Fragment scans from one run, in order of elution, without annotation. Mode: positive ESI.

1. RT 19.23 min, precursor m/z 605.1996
605.2038/999|410.1236/126
410.1358/111|587.2229/82
559.2745/80|462.2357/72
431.2122/70|462.2164/36
433.2072/35|337.2018/31
587.2759/20

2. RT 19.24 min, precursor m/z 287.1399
241.0950/999|144.0814/849
287.1394/701|156.0799/618
213.1010/541|128.0630/355
154.0627/338|129.0688/273
171.0898/260|143.0701/258
183.0874/256|127.0570/224
167.0751/214|185.1074/203
117.0675/197|169.0760/194
170.0576/173|153.0685/123

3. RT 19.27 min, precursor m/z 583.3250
583.3212/999|327.1462/914
171.0913/560|440.2202/480
144.0810/300|440.2475/270
156.0769/161|257.1842/115
493.3012/95|191.0687/79
310.1253/76|144.0991/69
216.1179/63|196.0863/60
70.0737/60|182.0739/58
394.1299/57|154.0603/53

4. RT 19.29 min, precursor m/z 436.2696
124.0383/999|137.0969/525
400.3035/449|155.1113/419
95.0862/219|149.0223/137
81.0693/101

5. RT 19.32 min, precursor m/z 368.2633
101.0629/999|351.2350/340
324.2263/272|240.0619/141
252.0875/96|212.0634/88
90.0920/57|174.0222/40

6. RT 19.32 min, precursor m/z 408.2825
408.2851/999|149.0276/148
322.1041/36

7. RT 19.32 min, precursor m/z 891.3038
891.3130/999|205.0454/119
439.1104/41

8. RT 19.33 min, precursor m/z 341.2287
152.0603/999|165.0697/761
341.2337/633|281.1721/418
247.0467/392|210.9980/362
181.0669/336|141.0645/296
109.0712/260|305.1419/218
251.0510/197|105.0636/192
228.1041/188|81.0718/168
95.0916/122|305.2442/109
77.0404/55

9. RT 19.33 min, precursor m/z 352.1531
306.1446/999|282.1600/606
222.1018/269|212.0847/263
181.0793/121|208.0544/87
143.0797/72|103.0489/61
275.2064/50|172.1192/39
134.0610/35

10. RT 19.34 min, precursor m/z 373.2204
268.9930/999|250.9846/595
252.9657/536|73.0473/483
267.0029/409|357.0772/390
283.0452/347|357.0573/334
267.0225/301|355.2427/250
222.9401/209|267.9972/145
266.9850/120|86.0982/116
268.9705/109|130.0441/101
251.9646/94|151.0473/72

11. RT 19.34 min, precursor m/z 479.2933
366.2072/999|320.2034/422
347.1802/188|294.2086/173
252.1221/160|124.0374/150
365.2227/129|253.1080/107
104.1096/103|408.2727/68
253.1192/54|252.1098/53
139.0411/40

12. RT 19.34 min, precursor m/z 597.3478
279.2307/999|297.2442/501
333.2592/421|315.2514/285
261.2126/133|597.3474/128
149.1341/100|243.1999/47
213.1519/44|195.1339/42
159.1169/38|579.1860/36
187.1474/31|95.0861/29
153.1385/28|147.1207/27
321.1359/27|137.1290/26

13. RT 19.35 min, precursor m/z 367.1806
367.1770/999|323.2180/647
251.1005/554|331.1622/357
211.0657/285|181.0558/206
303.0722/152|223.0993/147
149.0214/133|225.0749/131
261.0763/106|140.9154/104
349.1935/82|239.1018/67
221.0785/65|243.1549/34

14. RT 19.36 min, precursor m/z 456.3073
212.1299/999|86.0958/830
245.1814/619|184.1344/431
166.1173/307|325.2116/215
367.2078/203|194.1160/184
184.1545/180|325.2257/143
99.0498/118|166.1236/68
71.0511/67|99.0434/53
166.1336/51|239.1400/41

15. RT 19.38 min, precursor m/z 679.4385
548.3396/999|435.2601/793
407.2687/717|294.1754/381
199.1802/245|351.2204/245
86.0970/241|548.3601/203
520.3496/198|407.2472/137
245.1796/136|181.1013/111
227.1720/73|435.2879/60
209.0862/56|322.1674/52
322.1860/52|520.3237/44

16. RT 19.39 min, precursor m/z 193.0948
147.0447/999|91.0544/628
119.0497/424|65.0432/291
56.9675/181|151.0648/148
100.9284/121|53.0452/109
72.9390/103|110.9757/95
135.0130/70|133.0014/52

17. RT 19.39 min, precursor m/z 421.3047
421.3090/999|339.2130/152
349.1620/110|193.0930/82
277.2166/59|403.2596/47
81.0738/42|67.0602/39

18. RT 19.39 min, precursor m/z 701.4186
701.4122/999|588.3475/274
475.2433/179|362.1740/90
588.2951/30|542.3547/29
366.0176/24|683.2804/21
244.0956/19|397.2402/16
386.1936/16|362.1440/16
344.1538/15|267.1691/13
588.3191/10

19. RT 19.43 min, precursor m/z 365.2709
294.2056/999|276.2005/484
135.0428/123|347.1553/99
81.0680/72|145.1024/64
149.9613/49|183.1170/36
167.1036/34|139.1060/31
120.0842/29

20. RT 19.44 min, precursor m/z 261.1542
215.1169/999|187.1226/390
197.0974/86|92.0490/78
174.0958/54|173.0992/54
131.0705/47|105.0674/42
201.8812/29|144.0834/24
67.0596/17

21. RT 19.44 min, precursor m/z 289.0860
133.9929/999|248.0544/183
208.1716/118|204.0717/78
162.0517/70|266.0687/67
147.0486/66|248.0781/65
127.8830/62|135.1154/48
248.0393/43|105.0681/42
196.9083/38

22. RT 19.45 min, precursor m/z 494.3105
476.1551/999|287.1564/931
245.1532/573|258.1952/441
121.0668/302|304.1751/160
105.0710/94|93.0734/88

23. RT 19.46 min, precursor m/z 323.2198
225.0784/999|233.0307/903
205.1557/847|305.1703/775
95.0889/577|55.0563/329
123.1180/328|107.0847/306
81.0737/266

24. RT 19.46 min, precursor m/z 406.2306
109.0668/999|275.1889/794
91.0570/685|248.0582/377
79.0589/213

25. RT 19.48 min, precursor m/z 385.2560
367.1499/999|349.1514/974
279.1089/726|258.0762/558
241.0524/540|197.1281/488
339.1857/480|133.0499/301
385.2615/256|161.1296/221
86.0974/161|254.0688/139
227.0451/131|71.0940/73

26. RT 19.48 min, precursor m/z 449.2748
137.0451/999

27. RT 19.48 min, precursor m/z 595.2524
367.1044/999|256.0730/940
239.0475/509|480.1802/421
480.2149/271|155.0524/154
211.0568/139|357.0806/104
339.0956/101|339.1163/101
280.1036/92|257.0502/88
339.1312/76|266.1608/67
211.0437/60|70.0708/34
229.1663/31|353.2017/26

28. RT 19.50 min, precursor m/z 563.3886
479.3445/999|563.3967/430
509.3716/250|527.3531/231
509.3433/170|545.3737/165
545.4020/163|461.3378/140
348.2928/113|364.2742/96
491.3268/89|401.3406/81
332.1029/73|545.2542/70
491.3487/45|70.0695/38
473.3494/22|461.3111/22

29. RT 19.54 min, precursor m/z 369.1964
263.1345/999|291.1654/558
333.1754/432|281.1411/396
282.1304/183|263.0916/177
203.0219/155|351.1823/136
351.1975/136|279.1268/122
323.1968/65|173.0594/48
56.9703/27

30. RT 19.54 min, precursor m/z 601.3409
263.1377/999|264.1411/733
70.0673/199|86.0948/57
377.2317/51|71.0717/31
228.1373/20|197.1298/19
376.2166/17|333.1763/16

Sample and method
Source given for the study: vinegar
Acquired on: Agilent 5977B,  TripleTOF5600
Run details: material: commercial vinegar
Title: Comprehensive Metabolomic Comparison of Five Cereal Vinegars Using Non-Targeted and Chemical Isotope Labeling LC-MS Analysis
